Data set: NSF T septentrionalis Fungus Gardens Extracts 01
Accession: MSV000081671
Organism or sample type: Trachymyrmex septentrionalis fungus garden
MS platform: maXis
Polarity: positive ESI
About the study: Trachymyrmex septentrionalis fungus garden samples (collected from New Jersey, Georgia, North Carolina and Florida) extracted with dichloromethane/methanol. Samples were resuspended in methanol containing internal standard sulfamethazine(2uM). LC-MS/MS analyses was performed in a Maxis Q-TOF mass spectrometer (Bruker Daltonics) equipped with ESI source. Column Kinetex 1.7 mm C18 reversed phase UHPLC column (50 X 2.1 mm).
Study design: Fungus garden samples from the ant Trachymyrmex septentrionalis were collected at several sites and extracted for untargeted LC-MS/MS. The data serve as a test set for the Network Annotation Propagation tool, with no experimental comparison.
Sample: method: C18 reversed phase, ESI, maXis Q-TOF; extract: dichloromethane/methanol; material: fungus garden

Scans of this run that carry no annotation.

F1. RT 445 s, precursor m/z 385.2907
279.0916 37
313.2062 130
324.3223 76
324.3462 67
385.2901 999

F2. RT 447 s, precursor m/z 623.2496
185.0417 160
216.1804 194
267.0848 146
317.2177 160
321.2378 171
322.2449 268
338.1063 247
341.2108 141
356.2405 148
473.2066 146
475.9987 156
500.1689 146
540.0048 370
545.2136 627
546.2236 349
555.2089 144
558.1369 165
561.3087 190
563.2203 165
564.2383 146
573.2160 564
574.2170 682
605.2407 410
606.2385 365
619.9695 160
620.3361 218
621.4163 148
623.2448 999

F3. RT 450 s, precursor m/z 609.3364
218.8879 83
248.8501 109
274.9533 107
293.0206 115
306.1586 87
323.2607 103
327.2347 94
355.1604 115
355.2072 101
358.9575 78
367.2247 124
368.1894 67
371.1670 137
376.2495 110
398.8102 74
413.1776 203
430.9915 87
453.1092 82
460.2368 72
476.2154 126
493.3275 126
517.2701 87
536.1813 128
573.0244 72
581.2787 101
606.3954 83
607.3040 68
609.3395 999

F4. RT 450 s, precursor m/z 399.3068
187.1744 33
215.0616 81
221.1285 105
230.0720 85
236.0795 120
285.1046 70
338.1499 70
351.2826 76
383.3171 84
397.2661 35
399.3087 999

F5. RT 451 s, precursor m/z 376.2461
176.0659 218
197.1072 133
199.1098 172
204.0950 195
231.0897 167
256.8772 48
264.1207 640
265.1246 174
277.1371 101
294.9125 75
311.2872 106
315.9757 156
316.2218 298
317.2467 131
356.2082 60
359.2008 181
361.4074 51
361.9057 82
373.2216 371
376.2497 999

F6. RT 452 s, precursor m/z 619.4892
203.1781 146
206.9638 111
234.1613 166
256.2310 116
311.2500 203
321.2372 999
322.2478 235
337.2311 126
341.1751 89
355.2181 163
357.2222 102
376.2462 148
395.1523 151
409.2005 161
411.3587 137
421.0188 124
473.2660 111
475.9961 142
478.8778 113
517.2933 96
540.0190 100
558.2428 148
601.0104 92
602.4388 111
603.2510 137
605.2421 103
605.3105 83
616.3960 122

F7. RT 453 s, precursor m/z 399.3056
197.0499 77
202.0809 67
214.9500 52
224.8881 43
238.9868 96
275.1600 89
302.9478 74
313.1714 81
323.0535 37
325.1728 48
330.1650 50
341.1711 36
343.2214 105
352.3897 114
361.1914 65
384.3098 74
399.3095 999

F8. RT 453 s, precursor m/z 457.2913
179.1417 73
189.9826 94
195.1183 100
207.0935 81
207.1273 56
224.1449 100
242.0385 64
275.1247 66
286.1627 66
302.0090 81
327.2198 33
331.2286 69
343.2195 58
373.2133 50
392.3026 103
396.3038 93
398.1224 60
421.0407 58
440.3055 51
442.3959 85
454.8495 40
457.2974 999

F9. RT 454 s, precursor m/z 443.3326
169.0973 40
173.1033 95
181.1233 90
187.0769 79
193.0845 50
194.1693 69
207.2314 95
213.1302 73
221.0388 64
229.2006 62
235.0901 42
259.1186 65
288.0067 102
319.2325 53
331.0908 64
331.1330 86
379.9691 38
391.2154 84
394.3136 95
408.2822 25
409.3003 54
439.7719 56
443.3339 999

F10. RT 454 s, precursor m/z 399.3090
224.8217 33
237.1655 42
253.1124 49
271.1683 57
274.9540 48
287.0719 83
339.2209 95
341.1800 57
343.2281 70
344.2240 103
355.2274 70
357.0380 71
384.3383 69
399.3035 999

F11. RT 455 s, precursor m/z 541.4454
193.1932 112
194.2027 93
207.1367 117
217.1958 296
218.1967 156
225.2183 258
235.1584 73
237.9533 85
248.8027 81
252.1720 69
271.2296 75
275.1127 75
283.2633 153
284.2563 116
288.2560 66
292.1607 65
300.1666 81
314.8765 105
339.2883 66
340.3195 999
341.3239 326
353.2182 67
366.3340 146
387.1688 95
388.1658 67
420.2596 69
523.4108 68
541.4504 113

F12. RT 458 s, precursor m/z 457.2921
175.0769 138
189.1593 88
190.1201 190
201.1625 91
211.0644 54
216.1337 94
226.1423 150
229.1643 87
235.1478 101
259.1657 64
269.1017 62
288.8843 58
298.9761 57
326.8314 44
334.0145 57
343.2397 101
357.1654 81
370.9120 64
371.2139 72
387.2609 52
449.2219 42
457.2885 999

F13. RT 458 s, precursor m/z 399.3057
197.0040 155
205.0394 166
248.0796 172
264.0278 124
264.9098 110
266.2469 49
285.1124 86
341.2310 49
355.2144 133
359.1891 115
360.2481 121
370.1932 90
377.1906 117
379.3065 133
397.2215 225
399.3076 999

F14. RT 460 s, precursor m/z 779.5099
184.0723 67
223.0632 74
255.2260 72
256.2414 70
263.1382 77
281.0487 81
304.0597 90
312.1635 88
339.2616 96
353.1651 81
354.8982 92
429.0908 149
441.0881 67
464.1913 100
468.2376 78
522.5397 99
549.3104 85
558.8865 75
575.0778 88
583.7552 67
622.1631 91
640.3572 73
660.4828 93
662.0402 96
700.4286 82
721.5597 77
776.4089 81
779.5059 999

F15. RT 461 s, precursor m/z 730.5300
255.2271 999
256.2327 210
269.9753 111
272.1746 225
275.1215 150
283.2664 164
302.8100 135
331.1276 131
358.1371 146
372.2736 281
377.2644 900
378.1217 122
378.2595 164
378.2844 186
383.1419 161
393.2007 181
424.7513 119
442.9787 117
548.3229 121
554.6559 164
580.3978 150
582.0784 161
599.0746 121
679.3499 131
694.2620 122
713.3718 117
728.3681 130
730.5211 155

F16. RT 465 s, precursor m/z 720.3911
193.0523 261
207.2096 179
220.0474 139
258.1833 109
287.1773 114
305.1930 110
316.8267 165
337.2832 172
346.2094 254
365.1326 127
374.2014 114
406.2146 107
407.2261 142
414.7922 109
425.7464 194
429.2472 107
435.1978 232
455.1926 137
464.8290 124
540.3300 180
551.1442 120
600.3489 259
601.3578 150
660.3731 717
661.3693 195
683.3963 150
717.4269 257
720.3951 999

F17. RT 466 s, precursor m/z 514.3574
188.0670 329
205.0776 534
219.1507 392
228.1118 488
230.8954 204
251.1811 551
255.2223 482
256.2364 999
283.2264 449
303.0026 307
331.2186 375
333.2047 284
334.8987 324
363.1641 301
372.2120 318
389.2473 295
437.3293 386
447.2816 375
451.1240 431
452.2596 312
458.3149 227
459.0946 352
459.3468 318
461.2592 426
483.0116 358
497.3138 352
511.2275 488
512.3099 290

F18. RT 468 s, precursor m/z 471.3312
175.0731 105
202.1309 112
204.1297 124
211.0887 87
225.0696 82
248.8144 80
255.0616 96
265.9324 111
307.1124 81
316.1960 76
326.1566 99
337.0037 61
339.2081 123
343.1797 77
362.1488 100
371.0789 108
397.3439 74
437.2582 103
455.3705 68
471.3284 999

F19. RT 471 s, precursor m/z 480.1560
198.9725 132
208.1668 150
209.0220 279
223.0670 543
224.0583 277
225.0419 543
226.0454 470
226.0882 122
227.0288 224
228.0218 128
243.0592 128
247.0871 155
259.2467 183
281.0541 614
282.0514 153
285.0078 405
288.8930 147
299.0359 120
299.0632 999
300.0617 549
327.2309 144
355.0627 136
356.0646 163
371.7958 145
401.3248 130
425.2279 165
429.1323 195
443.8207 136

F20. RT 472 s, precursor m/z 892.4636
256.1266 208
275.1938 160
293.2073 167
311.2290 145
335.2122 122
341.1313 187
386.1968 111
390.2236 108
395.2264 111
395.3005 113
399.2287 154
449.2766 156
453.0339 118
459.2578 125
533.0216 170
558.8065 132
568.2496 138
589.2194 137
672.5089 129
698.6719 105
703.8851 129
733.4286 137
779.4172 124
826.4570 110
840.8900 106
853.2109 135
889.5125 122
892.4655 999

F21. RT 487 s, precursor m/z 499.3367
174.8739 47
183.0604 109
185.0380 116
219.0572 44
227.0871 96
239.0528 79
256.0742 47
297.0182 68
299.1599 40
317.9484 80
330.2481 63
332.0267 52
337.2072 55
339.1975 79
356.2179 80
371.1542 45
371.2488 72
391.6983 68
419.8585 85
422.1269 49
424.2862 35
425.2744 39
451.2921 57
497.2840 131
497.3329 165
499.3389 999

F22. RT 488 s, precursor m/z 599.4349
203.1818 11
261.2137 11
266.1416 12
269.1704 10
289.0999 12
297.1276 11
301.0559 11
319.1933 214
319.3210 11
320.1998 94
321.2302 21
329.2931 11
333.2525 11
337.2050 999
338.2074 192
339.2108 52
340.2004 15
341.2025 15
350.0438 11
355.2160 163
356.2133 42
357.2484 11
368.2060 11
444.2041 12
467.2590 11
597.4108 16

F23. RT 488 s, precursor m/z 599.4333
218.1356 19
237.1102 13
269.1010 15
269.2142 12
270.1292 18
293.2262 15
303.2228 12
312.1389 15
319.1931 313
319.3568 12
320.1961 76
321.2302 42
337.2048 999
337.2737 19
338.2074 163
339.2310 45
339.2829 15
355.2157 181
356.2162 35
379.2809 16
390.3179 12
417.2784 19
421.1578 15
439.2801 16
464.1429 19
466.2518 20
515.3581 16
550.3121 20

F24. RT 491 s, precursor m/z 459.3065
173.0932 54
181.0830 52
201.1309 71
205.1233 44
213.1205 50
239.1364 26
245.1903 34
255.0069 41
261.1923 39
272.1554 43
273.0584 37
280.1695 44
284.2649 44
285.0186 34
309.2192 36
315.2294 52
319.1923 42
325.2829 49
336.2910 67
337.1970 54
357.2233 36
407.3352 35
416.3493 30
439.3362 56
442.4158 50
457.3464 216
457.4075 44
459.3111 999

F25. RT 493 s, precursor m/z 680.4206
191.1787 28
251.1401 23
255.1676 26
257.0776 27
261.1416 23
261.1981 28
273.1461 26
290.1749 26
292.1491 25
295.2284 25
318.2405 23
333.1396 22
367.1829 26
375.2380 30
385.2945 32
406.2762 31
423.2831 30
519.3029 25
533.6996 27
585.4744 24
586.4153 23
618.3751 23
621.3990 36
663.1882 24
677.3896 42
677.4373 51
678.4000 32
680.4233 999

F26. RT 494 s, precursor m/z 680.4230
208.1179 56
209.1136 47
249.1411 60
251.1276 80
255.1487 41
287.1004 38
298.1131 42
348.9457 36
377.1664 39
401.2408 35
428.2699 40
477.2456 53
503.7775 44
504.3198 39
523.3504 37
524.2667 41
538.3459 46
551.3175 37
563.3140 39
563.3441 43
566.2300 37
619.4320 64
620.3726 39
621.3552 100
643.4261 55
677.4500 51
678.4113 36
680.4145 999

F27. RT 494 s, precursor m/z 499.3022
181.1200 46
200.1339 34
201.0945 61
205.0779 32
208.1356 93
226.7808 38
236.1218 107
264.2014 46
284.2779 72
299.9481 68
311.3002 58
316.2604 59
326.2388 53
335.2861 32
336.1675 44
383.2562 38
389.8039 55
421.4405 60
423.2109 65
437.2478 34
441.3226 63
454.8296 26
467.3000 36
467.3334 47
496.3876 34
497.2849 57
497.3225 43
499.3038 999

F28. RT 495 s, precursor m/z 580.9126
195.1414 824
246.1481 343
255.0953 642
293.2004 605
313.1970 481
314.1971 489
319.2234 460
331.2007 387
360.1737 525
366.3365 999
381.2512 503
389.2491 496
390.2561 627
419.3173 547
429.2687 773
431.6736 379
447.3080 518
448.2834 693
453.7550 547
465.3136 707
467.3142 576
467.3648 642
493.3538 656
510.3078 430
541.0635 525
564.3770 817
578.4254 379
579.1675 642

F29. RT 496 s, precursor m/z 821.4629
181.9475 97
184.0819 148
218.9896 102
238.1663 99
295.1434 129
323.9100 113
368.2249 100
439.0231 138
445.2843 102
446.3318 105
453.9874 102
495.3113 103
496.4345 102
507.2965 115
511.3263 151
520.3618 124
565.4215 162
577.2850 107
623.1921 95
633.2628 94
651.8903 126
677.3621 107
678.3387 108
680.6044 118
727.5051 103
748.0490 97
819.5125 110
821.4641 999

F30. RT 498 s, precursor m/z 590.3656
183.1125 222
216.0992 108
216.1389 114
234.1495 265
246.0504 116
265.1479 133
280.1490 406
281.1678 238
300.9238 157
309.1834 132
331.1416 121
335.1486 108
337.0948 108
441.3153 121
460.2176 122
475.2712 130
478.2296 122
517.1997 155
530.3445 319
531.2490 154
532.2449 122
532.3754 180
533.2542 454
534.2407 184
552.3584 115
555.3148 132
564.1140 111
590.3673 999

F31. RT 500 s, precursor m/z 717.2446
186.1167 100
253.0213 95
265.2451 85
283.2651 240
284.2821 128
285.2641 98
304.1511 101
372.9111 92
380.2024 116
386.1201 85
408.1314 73
414.2034 72
525.1732 83
554.5158 85
575.5070 161
576.5073 74
588.7820 73
652.0523 73
659.2882 999
659.4410 72
660.2897 402
661.2863 92
664.6677 73
669.3328 106
677.2806 76
684.7643 72
715.4364 149
715.5947 90

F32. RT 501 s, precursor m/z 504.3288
182.1265 127
189.1670 129
190.1222 209
192.1260 159
193.0505 127
196.0719 126
198.9869 102
208.1344 300
219.1209 123
221.1001 130
228.9970 100
236.1266 637
237.1290 144
254.1391 514
258.1162 91
330.1609 179
332.1856 596
333.1837 167
336.1393 155
351.2041 155
390.1874 112
392.2111 229
394.2194 111
444.3130 464
445.3104 434
502.2218 176
502.3274 126
504.3340 999

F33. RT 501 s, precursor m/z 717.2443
195.0078 249
253.1043 202
269.1643 255
283.2623 999
284.2695 320
297.0856 199
309.1495 265
323.1855 215
331.2613 221
386.1932 212
407.2684 246
418.2975 265
420.2860 224
426.2509 336
563.9705 227
569.3835 224
575.4881 292
576.5067 240
577.5164 728
578.5110 268
591.2459 271
659.2915 952
660.2889 803
661.2877 261
662.2911 218
681.3918 286
714.4391 215
717.2444 230

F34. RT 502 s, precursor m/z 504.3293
175.0730 100
190.1187 119
194.1171 88
216.0986 86
217.1034 199
218.1162 161
236.1269 288
247.0921 119
249.1088 125
253.1645 90
254.1407 573
255.1396 152
256.1447 90
305.1722 147
332.1817 544
333.1825 144
388.2470 261
390.1880 93
392.2032 496
393.2060 146
395.2880 77
444.3118 487
444.4704 110
445.3061 224
446.3033 113
470.4481 78
502.3195 140
504.3322 999

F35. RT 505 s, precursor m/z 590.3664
209.1550 85
214.0569 74
216.1418 79
234.1495 186
237.1458 80
259.1369 86
262.1462 139
277.1479 88
280.1548 332
323.1829 73
325.1436 78
336.2110 72
363.3491 118
412.2892 80
413.2526 87
415.0596 88
418.2182 171
470.3166 181
530.3547 631
531.3425 311
532.3523 152
533.2537 173
534.2607 80
566.2812 83
587.4095 347
588.3433 109
588.4180 248
590.3666 999

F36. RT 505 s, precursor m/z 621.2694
189.1185 118
209.0656 136
257.1007 126
274.1407 100
284.2920 124
287.2080 114
292.1269 169
305.2467 97
321.2401 160
376.1919 114
385.2241 97
388.2655 123
417.2877 188
477.3197 111
487.2197 134
507.3196 105
531.2443 166
545.3212 107
559.0276 126
561.2427 527
563.3531 127
563.3881 107
564.3541 101
573.2183 108
578.5072 107
595.2703 146
618.3893 108
621.2640 999

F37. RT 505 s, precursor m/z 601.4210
198.9285 386
221.1926 582
223.0974 487
223.1443 443
231.1754 455
234.1733 449
245.2016 455
265.1390 487
289.1077 379
309.2171 474
312.1922 683
313.2003 411
331.2054 474
350.9871 550
381.2643 405
389.2043 411
409.2751 847
445.2902 436
448.2865 879
491.3072 430
505.3202 771
505.3798 557
506.3403 816
521.3822 519
523.3981 493
543.3776 999
545.3735 480
563.3673 436

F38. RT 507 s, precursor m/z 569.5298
181.0271 87
184.0433 75
216.1289 52
217.1975 58
234.1566 71
239.1216 56
281.2102 70
290.1353 47
295.1994 118
295.2737 48
296.1963 114
313.2104 212
317.2501 183
318.2618 52
321.2818 65
322.8417 60
323.3974 48
331.2126 583
331.3027 104
332.2243 61
349.2281 182
350.2413 56
355.0576 85
355.3395 72
421.2427 58
532.3326 46
555.4400 60
569.5319 999

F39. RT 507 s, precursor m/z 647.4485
194.0808 176
195.0950 184
199.1295 193
207.0953 556
221.1182 673
250.1144 791
295.1567 185
311.1665 204
313.1681 265
319.2177 228
333.2047 265
335.2260 302
337.2352 165
361.2133 191
367.1895 165
368.3473 200
397.2699 165
403.2029 354
407.2319 159
449.2406 154
471.3122 156
505.3198 180
517.3088 198
627.4281 187
644.3762 156
644.4310 208
645.4332 582
647.4525 999

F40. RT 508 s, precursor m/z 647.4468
174.1008 162
191.1012 151
205.1236 136
207.1010 180
221.1155 753
225.1013 138
237.1129 136
238.0753 130
246.1924 145
250.1149 999
251.1250 168
263.1268 125
308.1386 124
313.1680 136
319.2223 219
329.1802 136
333.2100 254
347.1885 243
404.2254 193
461.2463 127
474.3372 130
495.4114 164
534.3407 200
539.2383 141
576.4755 119
645.3924 210
645.4407 376
647.4398 583

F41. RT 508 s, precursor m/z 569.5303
189.1279 101
203.1826 72
279.2301 49
281.1366 91
284.1533 51
295.1938 125
295.2818 87
310.1609 55
313.2069 267
313.2881 93
314.2059 89
315.2392 54
317.2536 130
331.2154 394
331.3012 53
332.2253 65
333.2427 53
334.2470 67
334.3080 59
368.2873 61
380.3389 62
399.2631 50
513.3074 81
540.3344 54
551.5127 106
553.3094 58
566.4099 54
569.5315 999

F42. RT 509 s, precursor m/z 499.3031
177.1035 16
180.1345 12
190.1183 10
191.1032 12
192.1460 14
192.1747 11
206.1232 14
207.2062 9
211.0150 9
223.0867 15
234.1087 12
236.1284 33
237.1290 9
242.2440 10
246.1475 15
255.1184 20
284.2759 12
324.1600 19
335.2228 144
336.2220 33
357.1468 13
387.2339 15
390.1868 24
406.4475 13
436.3151 14
496.3494 10
497.3582 12
499.3027 999

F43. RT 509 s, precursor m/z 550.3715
188.1138 204
216.1318 229
217.1254 408
219.1342 306
235.1309 195
237.1681 277
245.9178 198
250.1767 229
251.0876 362
258.1442 840
263.2398 204
276.1635 999
277.1784 277
287.1450 241
295.1955 504
313.1978 224
323.2483 229
331.2159 583
339.1910 235
349.2224 371
376.2525 201
378.2394 218
410.2606 229
431.4883 317
453.1607 275
547.3567 374
547.4521 261
550.3742 430

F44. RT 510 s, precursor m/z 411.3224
173.0980 436
175.1082 129
176.1148 223
185.0956 119
187.1089 246
190.1309 145
191.1073 999
192.1108 209
197.1175 160
201.1283 226
205.1272 126
213.1304 104
215.1490 141
216.1456 147
227.1421 120
230.9904 111
239.1505 116
241.1568 199
242.9953 163
259.1816 187
313.2048 143
323.2386 177
331.1853 183
332.2238 129
353.1523 129
357.1225 104
393.3129 576
409.3625 107

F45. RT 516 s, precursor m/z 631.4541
225.0967 85
235.1283 94
236.1514 108
263.1281 100
265.1063 87
277.1171 112
298.2466 90
319.2314 162
327.2270 159
329.2315 93
333.2027 89
335.2180 240
341.1403 106
349.1964 112
359.2551 459
360.2551 145
388.1659 84
460.2668 84
503.2752 104
518.3000 88
520.2870 139
563.3781 91
572.3972 259
613.4418 110
613.4953 98
629.3628 98
629.4289 505
631.4526 999

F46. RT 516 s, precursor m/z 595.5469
223.0622 139
231.1573 81
237.1608 90
245.1083 83
253.1355 80
282.1578 96
322.1640 116
323.1687 137
340.1423 110
366.2392 80
370.1891 103
379.2014 83
458.2640 89
517.2861 89
521.3818 89
527.3003 89
533.2542 162
534.2480 93
535.3023 85
538.3010 87
563.3037 84
577.5408 139
592.2799 112
592.3560 199
593.2755 217
593.3878 221
593.4418 82
595.5496 999

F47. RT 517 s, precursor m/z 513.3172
191.1433 149
199.0396 85
208.2068 98
209.0233 105
213.1641 128
221.0473 109
258.2021 91
308.3299 118
327.2239 111
331.1416 112
341.1706 89
370.2076 95
387.1305 88
395.1515 74
423.7942 82
434.3083 153
435.3027 133
451.3167 999
452.3219 203
477.2442 72
477.3023 318
478.2998 219
479.3055 109
481.3344 78
493.3131 81
495.3006 224
495.3278 169
511.3308 125

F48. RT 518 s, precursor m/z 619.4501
187.1507 161
190.8496 187
259.2005 125
261.1264 163
293.1471 150
319.2196 138
321.1713 152
331.1403 140
335.2175 135
337.1664 125
340.1787 138
350.3361 138
355.1933 282
356.2057 221
357.9377 163
360.1913 133
397.2294 193
414.2294 142
442.2861 129
533.3527 150
535.3280 131
539.8787 135
557.3959 180
583.4097 172
586.4523 123
598.5628 152
602.4894 125
617.4164 999

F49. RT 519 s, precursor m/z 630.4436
231.1584 343
252.2350 426
265.8227 359
276.2435 372
291.0889 376
308.1469 552
309.1544 460
310.1598 351
327.2287 652
327.2610 339
328.2348 347
331.2131 351
332.1883 339
349.2584 815
351.2081 426
371.2362 347
377.2668 422
389.2507 639
447.2912 999
448.3073 359
503.2658 418
505.3358 635
520.2902 380
564.3897 393
570.3705 359
613.4518 384
628.4136 622
630.4523 543

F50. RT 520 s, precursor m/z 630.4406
216.1452 436
250.1124 387
260.1277 377
260.1997 470
265.1582 676
273.1351 392
273.2014 382
283.1204 544
292.0977 480
315.1884 744
317.0920 372
327.2183 372
335.2351 421
337.1109 387
337.2234 411
383.8226 397
389.2505 838
396.1889 372
426.2604 431
447.2908 485
459.2623 411
501.3653 534
537.9492 402
563.3679 999
564.3815 367
572.3914 451
628.4318 548
628.4665 490

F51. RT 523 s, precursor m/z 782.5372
184.0755 563
185.0431 123
195.0040 110
201.0372 519
203.0570 112
207.9974 112
208.0732 108
312.1174 192
320.2598 237
339.1943 129
375.2734 108
387.1791 138
390.2988 534
404.3076 496
423.3250 109
434.2271 111
549.3766 122
549.5162 155
554.3262 428
555.3854 116
582.3579 327
598.3754 137
599.4808 146
602.4801 130
612.3683 213
764.5223 221
780.4425 195
782.5326 999
